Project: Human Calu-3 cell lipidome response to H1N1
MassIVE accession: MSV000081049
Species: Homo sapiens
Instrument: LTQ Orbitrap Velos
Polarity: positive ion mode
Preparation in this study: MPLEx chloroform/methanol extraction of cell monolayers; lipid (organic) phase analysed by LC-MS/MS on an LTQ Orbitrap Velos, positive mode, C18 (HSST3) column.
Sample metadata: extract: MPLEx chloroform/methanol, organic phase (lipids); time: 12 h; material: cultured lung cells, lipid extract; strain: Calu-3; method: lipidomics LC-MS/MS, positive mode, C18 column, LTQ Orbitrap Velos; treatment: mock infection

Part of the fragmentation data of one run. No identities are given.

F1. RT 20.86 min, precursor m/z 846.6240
[184.1025,4]; [283.3149,14]; [353.2832,3]; [395.1937,4]
[415.4615,7]; [521.2375,3]; [547.4653,3]; [564.2141,4]
[604.1040,5]; [614.8239,3]; [628.4218,7]; [659.6282,5]
[661.6743,100]; [688.1685,5]; [726.8550,4]; [742.4862,3]
[748.6591,3]; [759.5825,13]; [761.5482,6]; [774.6106,4]
[786.5181,4]; [802.7499,5]; [810.4185,10]; [828.6068,15]
[829.7163,53]; [830.8806,3]

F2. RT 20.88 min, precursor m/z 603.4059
[263.3256,19]; [265.2215,51]; [287.9158,28]; [319.2401,30]
[321.3064,20]; [322.3737,23]; [341.2152,32]; [347.3554,31]
[384.2150,24]; [386.2433,70]; [391.2223,28]; [483.4268,30]
[500.9134,21]; [518.4528,91]; [529.4209,44]; [541.9073,60]
[543.3875,47]; [544.3396,27]; [545.3969,27]; [553.9923,21]
[557.0795,48]; [559.4969,44]; [561.0497,64]; [567.2960,39]
[571.9686,27]; [575.0492,32]; [585.0683,100]; [593.8322,20]

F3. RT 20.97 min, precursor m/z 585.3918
[133.0859,9]; [163.1116,4]; [177.1119,3]; [219.1741,83]
[220.1775,100]; [221.1804,40]

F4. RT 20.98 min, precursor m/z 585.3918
[219.1327,74]; [220.1372,100]; [221.1788,32]; [512.3509,5]
[567.4701,11]; [568.4476,29]

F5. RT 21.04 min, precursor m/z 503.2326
[118.9682,9]; [219.0530,4]; [221.1660,5]; [341.1818,8]
[374.2861,8]; [377.0486,100]; [410.9653,7]; [433.2357,94]
[447.1273,26]; [451.8520,12]; [460.6538,5]; [485.5549,11]
[491.0493,10]; [495.0321,7]; [496.2469,21]

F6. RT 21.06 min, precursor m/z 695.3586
[177.1812,11]; [397.2258,9]; [465.2706,11]; [488.3913,7]
[516.5388,11]; [553.6829,7]; [570.7943,13]; [578.3563,9]
[594.4601,15]; [597.1947,12]; [599.5474,8]; [609.6121,8]
[610.8566,12]; [611.4875,55]; [612.5072,18]; [624.2024,14]
[628.6078,12]; [633.7999,7]; [638.3047,10]; [641.3889,10]
[652.4684,19]; [654.3622,11]; [659.3838,21]; [661.5590,10]
[665.3132,8]; [678.5578,56]; [679.5575,100]; [687.4493,11]

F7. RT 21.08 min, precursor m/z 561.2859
[321.0623,25]; [459.0834,49]; [475.6985,90]; [499.0166,63]
[502.6654,88]; [517.2798,39]; [519.4410,44]; [550.4374,46]
[556.3456,100]

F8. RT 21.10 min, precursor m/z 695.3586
[147.0857,22]; [285.0969,27]; [320.8598,28]; [389.4373,37]
[395.2639,31]; [435.3252,23]; [450.4673,23]; [453.0225,34]
[471.1969,35]; [500.1072,20]; [610.5231,34]; [618.8298,46]
[625.1578,12]; [634.1938,18]; [635.4431,28]; [637.2605,43]
[639.3380,9]; [649.0411,33]; [654.4350,34]; [656.4208,100]
[658.8538,28]; [660.6083,28]; [677.6702,5]; [686.2690,37]

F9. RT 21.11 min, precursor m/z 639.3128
[337.0234,5]; [338.0268,5]; [339.0285,3]; [393.0863,6]
[394.0896,11]; [395.0915,11]; [470.1206,3]; [471.1235,4]
[526.1832,18]; [527.1860,38]; [582.2458,21]; [583.2485,100]
[639.3115,11]

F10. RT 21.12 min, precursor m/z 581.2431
[147.1172,2]; [239.0473,2]; [337.0246,11]; [393.0875,22]
[394.0912,3]; [469.1192,9]; [525.1812,61]; [526.1849,14]
[581.2443,100]

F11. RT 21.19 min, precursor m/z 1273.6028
[525.1823,20]; [581.2540,41]; [637.3434,100]; [637.9875,3]

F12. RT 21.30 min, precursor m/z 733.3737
[177.1258,60]; [319.1817,39]; [359.2390,13]; [420.3564,29]
[449.7746,42]; [454.3412,21]; [506.3396,28]; [515.3437,16]
[516.0128,33]; [611.6545,39]; [631.4452,14]; [635.7094,42]
[642.1609,57]; [648.3560,31]; [656.7927,46]; [673.4418,21]
[675.3992,9]; [676.3710,20]; [683.2493,40]; [693.2943,19]
[697.3055,48]; [702.3710,18]; [715.4913,63]; [716.3693,100]
